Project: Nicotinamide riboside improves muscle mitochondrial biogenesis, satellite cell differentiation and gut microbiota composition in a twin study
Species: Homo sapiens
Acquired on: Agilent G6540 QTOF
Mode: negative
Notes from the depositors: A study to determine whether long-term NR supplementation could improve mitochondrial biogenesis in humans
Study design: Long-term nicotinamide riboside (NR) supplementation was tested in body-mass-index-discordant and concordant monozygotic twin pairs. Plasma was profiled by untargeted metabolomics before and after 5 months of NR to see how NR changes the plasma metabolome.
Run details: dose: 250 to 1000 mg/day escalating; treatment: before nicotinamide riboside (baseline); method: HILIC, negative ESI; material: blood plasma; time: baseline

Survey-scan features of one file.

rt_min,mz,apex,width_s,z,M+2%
10.93,745.005,8.2e2,7,-,-
10.93,598.990,7.9e2,4,-,-
10.94,549.000,1.1e3,31,-,-
10.94,575.004,8.3e2,4,-,-
10.94,701.010,8.0e2,5,-,-
10.95,504.996,1.2e3,12,-,-
10.95,623.001,9.7e2,12,-,-
10.95,526.993,8.6e2,17,-,-
10.95,392.992,8.0e2,14,-,-
10.95,250.993,7.9e2,19,-,-
10.95,412.987,7.7e2,5,-,-
10.95,625.006,7.6e2,5,-,-
10.96,340.998,1.1e3,5,-,-
10.96,612.998,1.1e3,12,-,-
10.96,813.003,7.8e2,16,-,-
10.96,733.009,7.6e2,10,-,-
10.97,703.000,9.5e2,20,-,-
10.97,562.996,8.8e2,19,-,-
10.97,905.009,8.7e2,17,-,-
10.98,565.002,1.1e3,12,-,-
10.98,466.994,1.0e3,15,-,-
10.98,410.991,1.0e3,15,-,-
10.98,614.991,9.9e2,9,-,-
10.98,536.999,9.8e2,14,-,-
10.98,484.995,9.3e2,13,-,-
10.98,771.000,8.6e2,7,-,-
10.99,689.000,1.0e3,14,-,-
10.99,707.001,9.6e2,23,-,-
10.99,556.994,9.4e2,16,-,-
10.99,480.994,9.1e2,13,-,-
10.99,394.987,8.0e2,6,-,-
10.99,588.996,7.6e2,6,-,-
11.00,386.990,1.1e3,26,-,-
11.00,638.994,1.0e3,18,-,-
11.00,274.997,9.6e2,5,-,-
11.00,744.993,8.4e2,6,-,-
11.00,816.999,7.9e2,20,-,-
11.00,923.015,7.4e2,9,-,-
11.01,396.993,1.1e3,12,-,-
11.01,649.000,1.1e3,27,-,-
11.01,646.998,1.1e3,7,-,-
11.01,446.996,1.1e3,10,-,-
11.01,595.000,1.1e3,17,-,-
11.01,621.004,1.0e3,18,-,-
11.01,382.998,1.0e3,4,-,-
11.01,584.996,1.0e3,15,-,-
11.01,751.005,9.8e2,14,-,-
11.01,224.997,8.9e2,9,-,-
11.01,883.006,8.3e2,51,-,-
11.01,793.007,7.6e2,23,-,-
11.01,486.993,7.5e2,5,-,-
11.02,418.997,9.9e2,14,-,-
11.02,528.994,9.3e2,10,-,-
11.02,853.012,8.2e2,16,-,-
11.03,434.993,1.2e3,15,-,-
11.03,608.996,1.1e3,14,-,-
11.03,574.994,1.0e3,12,-,-
11.03,590.996,1.0e3,14,-,-
11.03,742.998,1.0e3,19,-,-
11.03,650.994,9.5e2,21,-,-
11.03,753.000,8.6e2,13,-,-
11.03,779.008,8.4e2,17,-,-
11.03,630.998,8.3e2,19,-,-
11.03,671.003,7.8e2,9,-,-
11.04,654.999,1.1e3,33,-,-
11.04,444.996,9.9e2,4,-,-
11.04,556.999,9.8e2,9,-,-
11.04,348.995,9.8e2,31,-,-
11.04,307.001,9.7e2,2,-,-
11.04,728.999,9.4e2,16,-,-
11.04,582.994,8.8e2,6,-,-
11.04,865.005,8.7e2,7,-,-
11.04,845.004,8.0e2,13,-,-
11.04,278.990,8.0e2,12,-,-
11.04,901.007,7.7e2,17,-,-
11.05,530.997,1.2e3,9,-,-
11.05,324.995,1.1e3,7,-,-
11.05,456.995,1.1e3,7,-,-
11.05,661.004,1.0e3,19,-,-
11.05,422.997,1.0e3,6,-,-
11.05,803.008,1.0e3,33,-,-
11.05,679.003,9.8e2,14,-,-
11.05,511.002,9.0e2,10,-,-
11.05,576.993,8.5e2,3,-,-
11.05,741.000,8.1e2,12,-,-
11.05,334.988,7.7e2,8,-,-
11.05,280.984,7.6e2,6,-,-
11.05,821.005,7.5e2,18,-,-
11.06,666.998,1.0e3,30,-,-
11.06,360.992,1.0e3,17,-,-
11.06,292.986,9.6e2,13,-,-
11.06,312.992,9.5e2,25,-,-
11.06,627.001,9.3e2,18,-,-
11.06,778.999,9.2e2,29,-,-
11.06,380.997,9.0e2,17,-,-
11.06,283.000,8.5e2,21,-,-
11.07,330.996,1.1e3,10,-,-
11.07,428.992,1.0e3,4,-,-
11.07,426.991,1.0e3,14,-,-
11.07,304.995,9.9e2,8,-,-
11.07,662.999,9.3e2,6,-,-
11.07,388.993,9.3e2,4,-,-
11.07,599.000,9.2e2,12,-,-
11.07,721.000,9.1e2,17,-,-
11.07,735.002,9.0e2,29,-,-
11.07,291.005,8.7e2,21,-,-
11.07,607.002,8.0e2,19,-,-
11.08,739.002,1.0e3,12,-,-
11.08,394.987,9.9e2,10,-,-
11.08,449.001,9.4e2,8,-,-
11.08,825.002,9.2e2,47,-,-
11.08,656.995,9.2e2,15,-,-
11.08,492.998,8.5e2,17,-,-
11.08,835.008,7.6e2,4,-,-
11.08,328.995,7.6e2,21,-,-
11.08,240.993,7.5e2,6,-,-
11.09,452.993,1.1e3,10,-,-
11.09,505.002,1.0e3,18,-,-
11.09,635.002,9.4e2,9,-,-
11.09,593.000,9.3e2,19,-,-
11.09,722.994,8.9e2,23,-,-
11.09,887.009,8.7e2,7,-,-
11.09,749.002,8.3e2,12,-,-
11.09,701.003,8.1e2,22,-,-
11.09,741.011,7.5e2,3,-,-
11.09,787.005,7.4e2,11,-,-
11.10,346.995,1.1e3,17,-,-
11.10,341.001,1.1e3,8,-,-
11.10,651.002,1.0e3,17,-,-
11.10,376.994,1.0e3,6,-,-
11.10,560.993,9.9e2,6,-,-
11.10,478.996,9.8e2,24,-,-
11.10,462.998,9.6e2,18,-,-
11.10,747.001,8.6e2,23,-,-
11.10,399.002,8.4e2,12,-,-
11.11,669.002,1.2e3,29,-,-
11.11,497.000,1.1e3,12,-,-
11.11,641.000,1.1e3,39,-,-
11.11,518.995,1.1e3,20,-,-
11.11,725.002,1.0e3,28,-,-
11.11,839.005,9.4e2,21,-,-
11.11,717.004,8.5e2,29,-,-
11.11,655.007,7.9e2,9,-,-
11.11,950.994,7.8e2,7,-,-
11.11,931.009,7.5e2,35,-,-
11.12,617.002,1.2e3,15,-,-
11.12,436.999,1.1e3,6,-,-
11.12,284.997,1.1e3,5,-,-
11.12,542.999,9.8e2,28,-,-
11.12,677.003,9.6e2,38,-,-
11.12,583.002,9.2e2,7,-,-
11.12,831.003,9.1e2,22,-,-
11.12,321.001,8.7e2,9,-,-
11.12,981.015,7.9e2,14,-,-
11.12,877.012,7.4e2,8,-,-
11.13,370.997,1.1e3,33,-,-
11.13,412.996,1.0e3,20,-,-
11.13,568.997,1.0e3,10,-,-
11.13,338.996,9.9e2,17,-,-
11.13,290.988,8.2e2,6,-,-
11.13,867.005,8.1e2,22,-,-
11.13,873.009,7.9e2,18,-,-
11.13,248.996,7.6e2,3,-,-
11.13,875.002,7.4e2,12,-,-
11.14,396.994,1.1e3,18,-,-
11.14,556.996,1.1e3,54,-,-
11.14,552.996,1.1e3,37,-,-
11.14,606.994,1.0e3,6,-,-
11.14,442.993,9.6e2,29,-,-
11.14,558.998,9.3e2,26,-,-
11.14,316.992,9.2e2,15,-,-
11.14,937.010,7.4e2,16,-,-
11.15,434.998,1.1e3,6,-,-
11.15,631.005,1.1e3,10,-,-
11.15,420.994,1.1e3,13,-,-
11.15,642.999,1.1e3,22,-,-
11.15,494.988,9.8e2,7,-,-
11.15,761.002,8.7e2,15,-,-
11.15,182.988,7.6e2,4,-,-
11.16,424.992,1.2e3,39,-,-
11.16,819.005,1.1e3,75,-,-
11.16,827.004,8.6e2,24,-,-
11.16,1033.993,8.4e2,39,-,-
11.16,813.013,8.0e2,8,-,-
11.16,739.004,7.9e2,6,-,-
11.17,597.005,1.1e3,6,-,-
11.17,789.002,9.1e2,8,-,-
11.17,716.995,8.9e2,10,-,-
11.17,885.003,8.0e2,17,-,-
11.18,468.992,1.1e3,7,-,-
11.18,362.993,1.1e3,14,-,-
11.18,534.997,1.1e3,20,-,-
11.18,570.995,1.0e3,18,-,-
11.18,775.006,9.5e2,34,-,-
11.18,861.002,8.5e2,20,-,-
11.18,837.003,8.2e2,64,-,-
11.18,266.988,7.9e2,8,-,-
11.18,858.992,7.6e2,4,-,-
11.19,402.998,1.1e3,26,-,-
11.19,715.002,1.1e3,28,-,-
11.19,524.998,1.1e3,17,-,-
11.19,767.007,9.4e2,5,-,-
11.19,446.998,9.1e2,5,-,-
11.19,426.992,9.1e2,3,-,-
11.19,652.996,9.1e2,30,-,-
11.19,625.009,8.1e2,3,-,-
11.20,354.993,1.1e3,19,-,-
11.20,693.001,1.0e3,29,-,-
11.20,694.999,1.0e3,17,-,-
11.20,310.993,9.9e2,29,-,-
11.20,813.003,9.5e2,20,-,-
11.20,869.006,9.3e2,57,-,-
11.20,821.004,8.4e2,39,-,-
11.20,817.009,7.9e2,7,-,-
11.22,607.001,1.0e3,34,-,-
11.22,701.009,9.4e2,7,-,-
11.22,192.991,9.4e2,21,-,-
11.22,670.994,8.8e2,18,-,-
11.22,334.988,8.5e2,3,-,-
11.22,851.003,8.5e2,29,-,-
11.22,621.005,8.1e2,3,-,-
11.23,292.988,1.1e3,11,-,-
11.23,380.996,1.1e3,13,-,-
11.23,480.992,1.1e3,9,-,-
11.23,392.996,1.0e3,7,-,-
11.23,863.013,1.0e3,19,-,-
11.23,246.999,9.8e2,10,-,-
11.23,230.988,9.6e2,20,-,-
11.23,929.005,8.3e2,24,-,-
11.23,899.007,7.9e2,6,-,-
11.24,322.993,1.2e3,39,-,-
11.24,563.001,1.0e3,15,-,-
11.24,274.994,9.7e2,28,-,-
11.24,113.989,7.4e2,4,-,-
11.25,587.000,1.2e3,82,-,-
11.25,588.999,1.1e3,54,-,-
11.25,512.998,1.1e3,26,-,-
11.25,564.995,1.1e3,23,-,-
11.25,537.005,9.9e2,6,-,-
11.25,240.993,8.3e2,15,-,-
11.25,749.003,7.8e2,23,-,-
11.26,719.003,1.1e3,38,-,-
11.26,446.994,1.1e3,6,-,-
11.26,494.995,9.8e2,39,-,-
11.26,661.011,9.5e2,3,-,-
11.26,673.002,9.3e2,21,-,-
11.26,370.994,9.1e2,10,-,-
11.27,665.003,1.1e3,43,-,-
11.27,394.995,1.0e3,12,-,-
11.27,613.001,9.9e2,18,-,-
11.27,600.999,9.6e2,12,-,-
11.27,853.005,8.9e2,22,-,-
11.27,933.008,8.8e2,8,-,-
11.27,252.991,8.0e2,20,-,-
11.27,863.002,8.0e2,9,-,-
11.28,645.001,1.1e3,37,-,-
11.28,700.998,1.0e3,19,-,-
11.28,755.003,1.0e3,45,-,-
11.28,306.998,9.8e2,18,-,-
11.28,733.003,9.8e2,26,-,-
11.28,751.008,9.7e2,26,-,-
11.28,771.005,9.4e2,21,-,-
11.28,843.007,9.4e2,39,-,-
11.28,801.002,8.8e2,36,-,-
11.29,366.999,1.1e3,5,-,-
11.29,709.002,9.9e2,21,-,-
11.29,460.997,9.5e2,39,-,-
11.29,805.006,9.4e2,28,-,-
11.29,364.993,9.2e2,28,-,-
11.29,671.004,9.0e2,11,-,-
11.29,246.983,8.0e2,8,-,-
11.30,602.998,1.2e3,43,-,-
11.30,519.003,9.8e2,6,-,-
11.30,695.006,9.8e2,6,-,-
11.30,707.011,9.4e2,7,-,-
11.30,939.009,8.4e2,13,-,-
11.30,913.009,8.3e2,20,-,-
11.30,827.003,7.9e2,14,-,-
11.30,907.004,7.4e2,20,-,-
11.31,320.992,1.1e3,7,-,-
11.31,623.003,1.0e3,6,-,-
11.31,675.004,1.0e3,21,-,-
11.31,398.996,9.5e2,19,-,-
11.32,456.999,1.1e3,10,-,-
11.32,569.003,1.0e3,14,-,-
11.32,394.988,9.5e2,6,-,-
11.32,895.003,8.1e2,10,-,-
11.33,568.997,1.1e3,32,-,-
11.33,579.000,1.1e3,40,-,-
11.33,508.994,1.1e3,30,-,-
11.33,576.998,1.0e3,23,-,-
11.33,305.001,9.8e2,8,-,-
11.33,480.994,9.8e2,7,-,-
11.33,634.993,8.0e2,4,-,-
11.33,991.014,8.0e2,12,-,-
11.34,624.996,1.1e3,9,-,-
11.34,338.992,1.1e3,6,-,-
11.34,428.998,1.1e3,22,-,-
11.34,272.996,1.0e3,18,-,-
11.34,803.001,9.8e2,9,-,-
11.34,761.002,9.6e2,31,-,-
11.34,793.002,9.6e2,19,-,-
11.34,657.002,9.2e2,35,-,-
11.34,831.006,9.0e2,26,-,-
11.34,776.998,8.8e2,4,-,-
11.34,714.998,8.8e2,7,-,-
11.34,835.008,8.6e2,21,-,-
11.34,291.000,8.6e2,3,-,-
11.34,724.993,7.5e2,6,-,-
11.34,941.000,7.4e2,4,-,-
11.35,630.998,1.1e3,5,-,-
11.35,511.003,1.1e3,6,-,-
11.35,352.991,1.0e3,19,-,-
11.35,670.995,9.8e2,9,-,-
11.35,739.005,8.9e2,7,-,-
11.35,915.008,8.5e2,59,-,-
11.35,182.989,8.0e2,16,-,-
11.35,283.002,7.4e2,6,-,-
11.36,647.003,1.1e3,2,-,-
11.36,565.002,1.1e3,13,-,-
11.36,542.991,1.1e3,9,-,-
11.36,651.004,1.0e3,12,1,102
11.36,442.996,1.0e3,4,-,-
11.36,426.994,9.8e2,9,-,-
11.36,737.004,9.4e2,26,-,-
11.36,643.006,9.1e2,10,-,-
11.36,694.998,8.7e2,10,-,-
11.37,763.000,1.2e3,23,-,-
11.37,462.997,9.3e2,9,-,-
11.37,616.992,9.0e2,7,-,-
11.37,334.986,8.7e2,6,-,-
11.38,783.003,1.0e3,35,-,-
11.38,781.002,1.0e3,43,-,-
11.38,306.995,9.9e2,7,-,-
11.38,284.997,9.3e2,7,-,-
11.38,721.005,9.3e2,31,-,-
11.38,386.989,9.1e2,6,-,-
11.39,528.995,1.1e3,13,-,-
11.39,530.993,1.0e3,6,-,-
11.39,833.006,9.2e2,51,-,-
11.39,683.007,8.9e2,7,-,-
11.40,723.001,1.0e3,54,-,-
11.40,847.004,8.8e2,61,-,-
11.40,274.990,8.6e2,6,-,-
11.40,949.012,7.9e2,18,-,-
11.40,897.003,7.9e2,5,-,-
11.41,659.002,1.0e3,31,-,-
11.41,764.995,9.1e2,9,-,-
11.41,919.008,8.8e2,69,-,-
11.41,959.006,8.1e2,22,-,-
11.41,963.006,7.9e2,28,-,-
11.41,1019.011,7.7e2,17,-,-
11.42,302.991,1.2e3,7,-,-
11.42,581.002,1.1e3,6,-,-
11.42,693.003,1.1e3,34,-,-
11.42,619.000,1.0e3,59,-,-
11.42,354.988,1.0e3,12,-,-
11.42,728.998,1.0e3,10,-,-
11.42,342.993,8.9e2,5,-,-
11.42,380.999,8.3e2,3,-,-
11.42,979.009,7.7e2,40,-,-
11.43,799.010,1.1e3,5,-,-
11.43,262.994,1.0e3,9,-,-
11.43,823.004,1.0e3,68,-,-
11.44,446.996,1.1e3,11,-,-
11.44,372.999,1.1e3,8,-,-
11.44,697.000,1.1e3,10,-,-
11.44,558.994,1.1e3,5,-,-
11.44,524.996,9.4e2,12,-,-
11.44,881.009,8.3e2,24,-,-
11.44,861.005,8.3e2,42,-,-
11.45,687.000,1.1e3,28,-,-
11.45,454.993,1.1e3,5,-,-
11.45,667.003,1.1e3,22,-,-
11.45,561.000,1.1e3,11,-,-
11.45,625.000,9.2e2,15,-,-
11.45,901.010,8.7e2,26,-,-
11.45,817.006,8.2e2,12,-,-
11.46,386.994,1.2e3,7,-,-
11.46,274.994,9.5e2,4,-,-
11.46,271.003,9.4e2,10,-,-
11.46,380.993,8.4e2,5,-,-
11.46,839.003,8.3e2,21,-,-
11.46,877.005,7.9e2,34,-,-
11.46,580.000,7.4e2,7,-,-
11.47,483.002,1.1e3,9,-,-
11.47,378.995,1.1e3,44,-,-
11.47,291.005,9.3e2,9,-,-
11.47,807.003,9.2e2,32,-,-
11.47,783.011,7.8e2,6,-,-
11.48,402.996,1.1e3,24,-,-
11.48,364.987,9.0e2,6,-,-
11.48,286.995,9.0e2,6,-,-
11.48,388.992,8.6e2,4,-,-
11.48,735.013,8.4e2,7,-,-
11.48,362.995,8.1e2,9,-,-
11.48,878.999,7.8e2,21,-,-
11.48,921.010,7.4e2,10,-,-
11.49,384.993,1.1e3,28,-,-
11.49,415.001,1.1e3,18,-,-
